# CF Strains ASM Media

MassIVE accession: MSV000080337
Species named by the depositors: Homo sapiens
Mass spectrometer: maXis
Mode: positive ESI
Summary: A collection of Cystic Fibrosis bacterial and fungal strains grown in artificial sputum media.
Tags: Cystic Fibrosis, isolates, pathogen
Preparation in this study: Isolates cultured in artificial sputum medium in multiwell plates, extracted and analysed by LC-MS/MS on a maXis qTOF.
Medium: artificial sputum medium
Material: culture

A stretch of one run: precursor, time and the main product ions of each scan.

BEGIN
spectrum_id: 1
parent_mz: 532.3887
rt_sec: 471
95.873;50
108.088;72
117.090;100
137.108;64
175.133;78
177.125;55
184.070;59
187.114;56
217.179;48
252.171;52
260.162;55
267.193;71
284.189;54
290.243;52
293.180;59
310.232;55
321.245;49
353.222;48
353.269;59
393.443;74
434.117;62
532.396;89
END

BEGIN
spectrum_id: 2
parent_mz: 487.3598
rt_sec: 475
133.100;19
137.020;9
151.109;7
156.068;19
163.112;8
178.118;9
179.083;8
185.078;7
209.123;7
264.125;21
286.230;7
310.109;7
311.265;10
353.190;7
371.154;10
387.151;8
406.269;9
416.307;9
445.354;9
483.892;8
485.288;8
487.359;100
END

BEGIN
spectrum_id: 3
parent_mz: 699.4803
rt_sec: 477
61.933;12
125.001;20
182.985;13
183.216;12
184.073;100
196.867;10
229.103;10
242.140;11
269.189;11
301.214;76
302.221;11
303.218;10
317.121;10
340.258;10
348.277;10
358.361;10
361.236;38
362.239;15
397.243;11
600.432;10
633.296;11
649.081;10
END

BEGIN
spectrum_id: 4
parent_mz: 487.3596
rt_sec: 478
95.082;8
110.059;10
134.987;8
144.066;8
148.092;10
149.093;8
162.052;9
197.995;8
198.183;7
200.034;10
206.084;9
207.064;9
211.100;7
218.112;9
266.171;9
269.019;8
303.213;9
311.034;9
339.236;8
378.188;8
426.341;7
487.359;100
END

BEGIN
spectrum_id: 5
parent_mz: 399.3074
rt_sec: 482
81.070;10
114.067;8
115.057;10
128.950;9
142.156;8
157.083;10
167.158;11
184.076;13
186.112;8
193.042;7
210.127;7
223.746;12
229.202;9
258.003;7
264.267;18
284.260;9
285.108;8
297.302;11
366.414;8
380.333;8
397.239;21
399.307;100
END

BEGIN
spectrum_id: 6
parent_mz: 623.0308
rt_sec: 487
109.102;25
126.061;28
183.957;24
192.187;22
206.975;22
253.182;22
262.255;26
331.955;27
353.979;27
391.804;26
411.975;26
413.979;34
439.428;28
455.986;24
457.979;24
477.989;51
478.981;48
479.009;28
540.009;100
557.859;28
558.020;36
623.030;99
END

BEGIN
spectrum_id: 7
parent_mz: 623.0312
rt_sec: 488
121.992;22
147.109;25
166.086;29
189.991;24
212.914;23
233.113;24
292.931;23
321.266;28
336.780;25
349.975;27
351.318;25
393.967;24
415.966;22
455.984;43
475.992;29
477.499;23
477.994;46
530.428;22
540.007;100
541.012;34
555.354;23
623.037;96
END

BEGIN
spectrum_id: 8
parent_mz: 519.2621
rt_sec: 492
101.018;12
134.021;9
155.017;10
161.822;9
199.062;10
216.178;9
245.038;12
249.034;10
249.100;15
251.140;10
252.055;9
291.040;9
304.336;13
307.111;14
324.223;10
363.168;19
374.171;11
401.229;9
480.349;10
516.372;12
517.363;12
519.259;100
END

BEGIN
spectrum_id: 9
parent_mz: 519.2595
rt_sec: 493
98.071;8
118.081;8
155.109;8
159.115;9
160.082;10
181.121;8
191.138;8
214.056;10
216.170;11
219.067;8
230.157;8
237.143;8
238.252;12
251.052;11
291.219;8
308.109;9
323.053;8
363.050;8
363.175;14
407.288;8
417.172;9
519.257;100
END

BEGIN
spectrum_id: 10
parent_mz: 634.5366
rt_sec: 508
116.992;8
119.100;8
139.150;7
155.109;8
179.118;8
199.149;8
236.088;8
242.284;7
264.268;10
281.058;7
295.045;10
301.143;8
304.262;40
305.261;26
314.151;8
339.289;9
351.265;7
353.266;100
354.268;41
423.228;8
632.400;10
632.566;8
END

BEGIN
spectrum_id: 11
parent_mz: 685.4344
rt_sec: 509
140.104;7
184.074;13
219.096;9
219.762;8
235.270;8
287.058;10
316.194;9
319.213;10
330.166;10
332.192;9
339.214;8
351.248;8
353.267;60
354.266;21
357.237;12
363.156;8
364.206;10
373.960;8
552.347;8
681.421;8
682.423;13
685.436;100
END

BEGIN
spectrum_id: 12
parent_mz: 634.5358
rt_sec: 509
95.084;20
95.104;20
109.106;21
195.138;17
198.143;15
206.016;16
220.045;16
283.151;17
301.054;16
304.058;22
304.259;30
308.993;17
309.231;17
315.018;15
337.098;17
350.275;18
352.754;17
353.263;100
353.344;18
495.399;27
520.200;15
613.454;17
END

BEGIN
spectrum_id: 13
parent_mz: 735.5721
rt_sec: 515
86.096;3
125.007;2
136.051;2
149.023;2
172.134;3
184.074;42
185.077;5
186.075;3
376.977;2
377.317;3
377.375;2
379.282;100
380.285;28
381.289;8
382.278;2
414.185;2
438.322;2
591.532;9
592.544;2
620.594;3
679.419;8
680.415;3
END

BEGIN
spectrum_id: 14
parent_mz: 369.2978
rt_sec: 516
80.048;18
81.065;18
105.069;49
106.075;20
109.064;17
109.097;19
117.068;39
131.082;19
134.108;18
147.116;28
149.131;19
157.100;19
159.115;17
171.119;19
184.076;37
197.115;18
213.163;33
235.237;17
297.145;18
324.330;35
367.331;18
369.298;100
END

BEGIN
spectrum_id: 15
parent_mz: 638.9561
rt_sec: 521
117.090;30
118.094;18
138.057;19
157.104;33
157.129;22
177.117;17
186.120;37
187.079;17
204.086;20
233.176;28
235.157;21
264.268;33
273.197;38
387.241;23
389.249;21
393.077;25
447.290;32
581.235;72
620.588;17
636.411;34
637.307;100
637.414;37
END

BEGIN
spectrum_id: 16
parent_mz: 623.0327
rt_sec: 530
127.150;16
135.112;19
181.959;16
239.098;17
264.262;21
265.282;31
275.170;16
283.257;17
288.157;16
306.135;20
325.251;18
338.215;17
339.291;27
393.972;20
455.990;23
458.387;25
475.988;30
477.988;21
540.006;100
558.005;30
620.486;26
623.035;87
END

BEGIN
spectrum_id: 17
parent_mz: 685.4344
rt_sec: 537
132.040;5
175.147;5
184.073;18
185.078;5
203.103;5
204.100;5
229.144;5
233.232;5
240.128;5
260.162;5
291.170;5
295.157;7
301.157;5
318.165;6
337.036;5
497.270;8
551.413;5
552.335;5
553.335;8
607.426;13
682.480;5
685.437;100
END

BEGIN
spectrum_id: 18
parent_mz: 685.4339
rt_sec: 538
110.109;5
117.087;4
125.001;5
145.048;5
152.145;5
184.073;12
259.048;5
332.177;4
337.167;5
353.267;7
389.254;4
401.129;4
409.256;4
437.349;5
438.206;4
491.346;4
496.266;12
607.417;5
629.416;5
645.747;5
683.509;5
685.433;100
END

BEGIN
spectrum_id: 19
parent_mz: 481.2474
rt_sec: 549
131.086;19
138.134;12
144.101;11
145.086;13
145.095;11
152.147;13
159.080;12
177.091;12
178.084;11
179.102;13
207.101;13
213.128;12
235.054;10
253.115;13
254.138;12
275.083;13
283.181;10
287.196;12
369.208;10
386.100;10
479.337;11
481.244;100
END

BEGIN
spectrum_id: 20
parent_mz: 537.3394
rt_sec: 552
124.085;18
167.068;17
194.113;16
213.075;49
218.113;20
220.092;16
229.066;16
236.128;34
237.115;20
254.142;36
255.138;26
262.097;16
264.268;96
272.146;17
278.139;31
282.279;48
296.148;24
425.219;17
437.021;17
477.311;19
535.315;36
537.340;100
END

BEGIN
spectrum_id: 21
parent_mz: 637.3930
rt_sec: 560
127.155;9
144.047;10
165.088;16
209.084;8
211.096;100
212.099;9
246.153;13
251.087;10
251.263;9
252.269;9
264.271;15
265.275;9
318.301;9
336.179;11
341.308;9
353.116;12
465.248;10
526.275;11
576.380;17
578.367;9
635.373;17
637.389;34
END

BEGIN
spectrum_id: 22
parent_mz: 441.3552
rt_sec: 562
111.117;9
120.078;13
121.102;12
144.047;12
145.103;9
152.103;9
154.061;10
155.057;10
161.130;10
165.124;9
183.066;15
234.189;10
277.226;10
281.235;10
326.310;10
342.319;12
344.725;16
437.458;9
438.235;10
438.388;18
439.330;11
441.355;100
END

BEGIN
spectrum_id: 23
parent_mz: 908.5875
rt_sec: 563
96.044;14
162.077;63
203.141;15
258.278;17
305.979;21
306.981;16
311.258;18
341.312;14
355.071;18
417.156;14
437.320;16
460.240;14
568.236;14
575.500;100
576.120;16
576.503;53
577.522;24
578.519;15
629.565;20
649.507;15
663.450;16
728.509;15
END

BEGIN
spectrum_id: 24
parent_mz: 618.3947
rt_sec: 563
147.121;36
150.097;35
177.001;39
207.998;57
221.078;40
222.164;35
250.144;48
252.269;52
264.272;53
279.160;34
293.170;53
309.210;36
335.217;37
427.228;35
475.996;45
477.989;53
479.399;45
513.323;36
540.005;90
552.982;35
558.016;84
618.400;100
END

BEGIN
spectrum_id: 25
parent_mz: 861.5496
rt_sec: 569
184.073;26
197.072;15
283.022;15
415.173;78
416.176;21
471.240;100
472.238;30
473.251;16
495.355;10
527.301;60
528.303;66
558.765;12
563.225;23
581.238;22
582.241;18
603.538;17
604.535;21
605.550;20
619.297;21
637.301;14
675.346;16
676.364;15
END

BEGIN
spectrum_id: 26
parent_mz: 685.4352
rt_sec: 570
87.056;7
138.053;8
151.092;7
192.104;6
229.142;7
239.100;6
278.216;6
293.204;10
295.253;7
311.293;9
314.310;8
322.204;7
323.261;6
341.187;7
347.157;6
420.332;7
526.015;7
558.511;7
565.311;6
628.448;7
683.417;10
685.434;100
END

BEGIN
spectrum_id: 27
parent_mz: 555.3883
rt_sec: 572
82.065;10
89.061;10
109.062;13
138.088;9
150.073;10
155.074;10
156.173;9
177.086;13
179.028;21
179.069;12
182.080;10
197.079;14
211.068;10
221.048;23
234.119;10
239.053;20
241.069;13
264.267;100
265.271;16
279.286;12
282.272;21
412.384;18
END

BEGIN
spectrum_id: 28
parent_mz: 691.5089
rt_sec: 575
47.931;15
123.039;13
124.023;15
133.091;15
175.136;15
191.182;15
231.090;13
238.971;13
248.203;13
252.898;14
260.160;13
265.250;14
282.280;21
353.228;19
399.308;14
507.108;13
549.489;26
551.508;48
552.506;36
630.433;13
689.420;17
691.507;100
END

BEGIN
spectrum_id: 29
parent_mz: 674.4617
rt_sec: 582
95.084;30
174.051;14
227.121;16
293.168;21
293.192;15
312.155;16
317.227;17
351.150;20
411.326;16
421.205;15
441.148;16
562.368;18
563.346;22
568.404;26
568.433;22
610.577;16
631.406;16
656.475;32
671.449;17
672.442;54
672.618;21
674.461;100
END

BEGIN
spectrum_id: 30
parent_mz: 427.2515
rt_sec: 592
164.987;41
179.001;64
180.980;72
194.995;37
196.002;21
196.975;21
197.011;58
197.975;22
198.994;23
210.989;32
213.009;64
214.989;45
215.991;24
216.999;20
219.026;20
229.002;100
232.992;35
265.074;39
266.076;19
281.073;23
289.056;21
297.068;22
END

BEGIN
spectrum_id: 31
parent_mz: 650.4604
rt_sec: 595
111.121;10
125.101;11
212.859;10
252.270;14
253.141;10
253.271;11
260.134;12
262.258;11
264.267;100
265.269;20
282.279;19
312.321;12
313.335;10
353.226;13
427.211;11
486.359;13
538.340;13
539.348;13
550.515;14
647.419;27
648.409;11
650.460;28
END

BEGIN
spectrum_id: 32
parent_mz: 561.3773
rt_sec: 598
109.098;10
132.081;10
150.053;11
161.203;11
165.134;10
220.119;15
237.110;25
281.295;10
282.276;21
294.117;10
317.185;14
335.155;12
449.254;14
513.325;10
515.323;19
521.398;17
558.596;10
559.383;42
559.445;12
559.519;10
559.664;10
561.378;100
END

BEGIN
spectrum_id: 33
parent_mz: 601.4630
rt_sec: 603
87.043;9
121.102;11
131.030;9
133.095;9
140.069;9
163.069;10
175.110;10
185.005;10
192.154;10
193.084;9
195.122;9
197.179;13
221.143;10
237.118;10
247.093;10
267.226;9
353.355;10
421.255;11
558.376;9
561.268;9
599.619;10
601.465;100
END

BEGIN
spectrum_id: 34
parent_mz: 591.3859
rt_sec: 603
193.050;20
211.061;21
212.074;8
229.069;9
267.125;10
285.127;9
307.116;10
308.291;9
310.311;21
311.309;18
327.336;14
328.332;10
355.369;8
419.239;9
479.260;15
480.258;10
481.274;8
531.368;20
532.367;11
588.545;9
589.407;11
591.384;100
END

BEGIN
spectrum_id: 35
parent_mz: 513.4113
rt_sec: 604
87.043;4
105.070;4
108.053;3
161.072;3
205.163;4
209.077;3
212.097;3
213.112;4
219.223;3
229.064;3
256.268;3
273.248;4
283.181;4
283.260;4
331.265;4
381.804;3
397.361;5
406.333;3
430.277;3
457.286;5
511.547;4
513.414;100
END

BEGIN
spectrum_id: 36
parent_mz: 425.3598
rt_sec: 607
80.873;2
97.101;2
132.118;3
153.127;2
155.067;3
158.071;2
168.828;2
179.102;3
213.126;2
214.990;2
215.151;3
265.270;3
302.815;2
306.326;2
341.345;3
363.387;3
369.327;3
370.351;2
381.268;3
422.369;3
423.341;3
425.360;100
END

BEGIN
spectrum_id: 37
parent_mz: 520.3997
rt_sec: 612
149.097;15
163.111;5
190.125;18
191.106;20
192.109;8
208.137;6
209.118;6
210.121;6
214.118;7
232.131;16
232.167;6
233.136;5
237.113;8
250.144;100
251.147;17
278.138;35
279.139;5
296.147;19
297.157;6
408.274;12
409.280;8
520.400;38
END

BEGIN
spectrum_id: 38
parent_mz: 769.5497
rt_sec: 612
142.163;19
184.073;36
201.120;17
229.118;18
277.143;17
288.157;39
289.160;22
332.149;36
334.165;91
335.169;40
339.174;25
345.227;19
352.174;100
353.173;49
390.234;18
408.241;26
468.255;23
627.534;26
712.482;30
713.471;21
714.503;19
727.532;18
END

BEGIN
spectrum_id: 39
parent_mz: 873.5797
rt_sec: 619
163.117;12
167.055;11
246.063;10
282.146;11
313.085;12
337.087;10
355.069;21
366.151;11
399.237;12
401.241;10
420.683;12
437.275;12
495.271;13
533.294;10
689.640;12
706.651;10
791.573;19
810.572;11
813.568;49
813.682;11
814.566;21
873.579;100
END

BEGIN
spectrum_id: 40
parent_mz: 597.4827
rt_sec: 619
116.072;16
145.098;10
150.093;15
152.089;9
161.057;10
163.112;20
190.122;20
191.105;14
192.140;40
220.097;32
234.112;16
236.129;19
262.109;35
264.124;100
265.128;30
282.133;9
309.330;9
351.214;10
358.162;11
376.171;17
488.297;63
489.305;16
END

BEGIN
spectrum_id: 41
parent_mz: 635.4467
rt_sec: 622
124.087;8
139.073;7
148.121;7
167.076;7
241.195;6
249.078;7
262.250;9
264.269;29
267.278;6
282.273;9
409.191;8
411.199;7
419.231;18
477.311;8
497.272;8
521.312;17
521.363;11
523.324;30
592.389;7
593.366;7
633.435;58
635.451;100
END

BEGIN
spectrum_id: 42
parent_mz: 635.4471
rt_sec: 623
171.051;12
249.175;12
253.081;12
264.267;73
280.269;11
282.276;17
324.205;12
358.207;11
363.170;20
377.354;12
393.186;13
411.195;18
497.287;14
521.306;29
523.320;21
550.465;12
599.594;12
632.457;13
632.505;11
632.605;13
633.433;59
635.447;100
END

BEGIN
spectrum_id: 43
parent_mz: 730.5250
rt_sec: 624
83.966;11
87.045;12
99.113;10
118.117;10
137.132;10
184.073;100
185.071;10
247.215;12
260.163;11
282.279;12
312.297;10
337.145;17
370.213;11
589.521;11
591.532;26
591.567;18
615.503;10
618.399;16
728.460;10
728.496;12
728.504;14
730.521;62
END

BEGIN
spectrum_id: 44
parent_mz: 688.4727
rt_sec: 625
145.086;11
164.073;12
168.180;12
223.094;12
260.164;14
262.141;13
274.143;16
276.158;19
290.144;18
307.140;12
308.150;17
364.213;15
520.360;15
626.437;13
628.445;17
631.438;13
632.454;27
685.438;19
686.457;47
686.525;16
686.592;12
688.471;100
END

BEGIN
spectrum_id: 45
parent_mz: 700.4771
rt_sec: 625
97.101;21
151.116;15
184.074;59
189.112;16
191.058;19
195.105;12
216.099;12
241.117;16
267.084;14
285.085;17
320.147;34
321.150;13
400.322;16
535.337;12
539.355;14
605.544;20
620.414;13
640.447;16
697.508;17
698.504;23
698.943;15
700.477;100
END

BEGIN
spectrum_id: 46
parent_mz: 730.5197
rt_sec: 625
87.042;8
89.061;10
115.073;8
123.121;8
175.841;8
181.131;8
184.073;100
197.074;8
260.162;12
281.117;8
363.148;8
396.246;8
541.884;8
569.309;7
575.520;8
589.516;16
591.539;15
598.353;11
686.433;8
727.485;13
728.518;10
730.518;25
END

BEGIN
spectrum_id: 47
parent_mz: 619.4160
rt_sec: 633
121.103;18
123.145;17
140.144;20
171.949;18
223.063;18
239.088;18
264.272;26
293.194;18
335.188;18
353.353;17
368.334;17
419.237;21
475.991;20
477.994;25
507.293;30
540.006;69
558.013;24
559.052;19
559.512;19
560.429;25
575.318;18
619.415;100
END

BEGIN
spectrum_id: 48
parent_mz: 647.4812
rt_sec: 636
95.088;12
99.080;15
119.081;14
135.119;12
137.064;13
139.141;16
143.103;13
196.106;15
247.205;13
264.270;100
265.274;22
283.277;22
284.293;15
344.234;14
346.276;15
391.247;14
560.519;16
560.811;18
607.387;16
645.471;28
645.595;16
647.483;48
END

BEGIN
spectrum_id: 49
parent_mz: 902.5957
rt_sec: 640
145.089;13
270.103;13
309.140;16
406.197;14
407.208;13
408.193;14
417.233;16
423.211;16
462.237;13
477.269;13
487.248;13
621.396;16
653.413;13
701.597;14
738.539;20
739.532;14
757.288;13
783.567;15
899.600;22
900.573;13
900.676;17
902.594;100
END

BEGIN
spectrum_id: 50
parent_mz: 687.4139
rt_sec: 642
90.976;13
104.129;15
116.067;13
117.088;14
177.091;17
182.083;15
217.129;14
218.088;13
247.093;15
270.106;14
277.169;15
310.134;14
512.364;19
523.483;13
549.477;22
577.375;18
593.355;14
684.498;16
685.439;18
685.508;16
685.551;18
687.413;100
END

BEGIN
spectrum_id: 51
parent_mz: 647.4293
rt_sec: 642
166.011;14
174.156;13
206.141;13
210.001;13
211.207;15
227.122;13
242.298;12
262.254;14
264.267;100
265.272;29
282.279;27
366.395;13
419.343;13
438.822;13
588.471;13
602.622;12
630.629;18
631.627;26
632.597;13
632.653;27
645.472;33
647.426;39
END

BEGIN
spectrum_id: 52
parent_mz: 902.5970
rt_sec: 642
87.044;15
107.967;9
203.138;11
259.157;10
293.170;10
305.210;10
319.203;9
369.153;10
369.304;10
388.189;11
406.195;10
591.392;11
676.344;9
730.431;10
737.318;10
738.539;20
824.543;10
837.683;9
842.562;13
900.585;11
900.739;11
902.591;100
END

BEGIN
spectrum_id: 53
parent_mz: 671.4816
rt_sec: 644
95.088;20
111.083;16
135.119;16
144.171;20
151.107;15
158.136;16
237.091;15
264.266;24
265.276;16
311.146;16
351.217;18
353.269;16
435.348;16
456.201;16
462.361;16
521.429;16
650.651;15
668.566;17
669.327;17
669.464;20
669.946;26
671.482;100
END

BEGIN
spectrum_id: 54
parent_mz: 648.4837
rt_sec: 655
179.163;16
188.109;24
190.121;41
217.138;16
245.119;33
252.276;18
264.269;100
265.269;18
282.278;19
286.140;32
304.151;39
322.163;24
360.215;26
378.227;60
406.224;25
407.219;19
416.283;16
434.284;23
462.280;26
490.349;19
646.625;17
648.482;31
END

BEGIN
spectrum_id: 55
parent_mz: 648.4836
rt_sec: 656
190.125;27
243.166;13
264.269;100
265.275;17
282.275;19
286.142;49
287.147;20
304.157;39
322.165;42
332.224;14
340.175;14
350.165;40
378.228;65
406.217;35
407.220;24
416.307;16
434.292;23
463.288;15
588.544;15
645.465;16
646.627;18
648.488;16
END

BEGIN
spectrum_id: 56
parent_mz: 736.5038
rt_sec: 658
109.100;12
168.077;13
184.073;74
193.082;12
222.081;16
237.076;19
239.093;20
251.087;13
255.084;24
269.095;20
281.105;12
293.169;17
451.231;12
561.348;13
577.527;12
623.386;17
625.398;12
674.460;15
675.473;20
733.485;27
734.518;100
736.500;82
END

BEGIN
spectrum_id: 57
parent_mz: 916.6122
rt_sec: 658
96.919;13
117.089;12
131.037;11
265.170;11
289.178;13
345.186;11
358.166;23
378.202;15
383.173;13
416.255;15
420.215;11
426.198;15
476.293;13
713.283;11
748.551;12
770.502;15
831.574;11
842.432;12
910.179;12
912.717;12
914.607;22
916.609;100
END

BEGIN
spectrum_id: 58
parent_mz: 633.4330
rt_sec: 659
195.066;15
235.173;17
241.072;16
250.253;21
264.271;96
265.272;24
266.288;20
267.164;18
278.238;17
282.279;17
396.326;15
409.176;27
521.307;37
522.311;27
523.313;33
553.389;16
602.592;18
630.479;22
631.398;31
631.488;29
631.508;19
633.429;100
END

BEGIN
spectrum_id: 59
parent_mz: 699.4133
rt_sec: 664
87.041;5
136.109;7
147.063;5
210.938;6
239.250;5
304.190;5
319.213;5
352.343;5
375.198;5
399.327;7
400.333;8
429.334;14
493.237;5
493.326;5
523.369;5
561.342;6
567.305;7
584.566;5
628.347;6
629.489;6
697.117;5
699.413;100
END

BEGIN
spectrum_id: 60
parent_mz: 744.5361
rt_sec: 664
184.074;9
201.084;7
204.094;8
205.086;7
209.120;7
249.162;7
267.108;7
290.131;7
295.082;9
303.199;8
309.155;7
312.251;7
348.228;8
458.245;7
603.540;15
605.541;10
617.481;7
632.408;8
633.423;7
684.511;10
742.522;23
744.533;100
END

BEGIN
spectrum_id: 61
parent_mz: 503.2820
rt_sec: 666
80.947;14
162.136;15
180.143;14
198.085;14
211.111;14
216.097;14
228.192;14
238.246;18
275.230;16
286.173;14
296.302;20
308.340;15
370.003;19
421.217;15
457.279;23
458.286;15
459.276;17
495.851;16
500.376;27
501.243;17
501.335;24
503.286;100
END

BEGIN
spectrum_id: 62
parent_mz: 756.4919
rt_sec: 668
87.043;12
132.104;12
136.063;13
157.121;12
184.074;100
206.136;12
211.031;12
214.082;12
217.197;12
222.115;13
229.143;15
235.170;12
287.177;16
291.206;12
319.216;13
408.304;12
588.555;17
589.543;14
752.555;17
753.571;25
753.666;13
754.027;14
END

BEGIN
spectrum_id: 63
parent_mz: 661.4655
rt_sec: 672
119.083;13
159.115;14
261.171;12
264.272;31
275.286;13
295.188;15
336.172;12
377.242;12
380.299;13
437.209;12
459.396;12
477.320;23
489.317;15
491.333;12
531.400;12
549.333;22
550.331;26
564.546;12
628.354;15
640.571;15
658.507;26
661.465;100
END
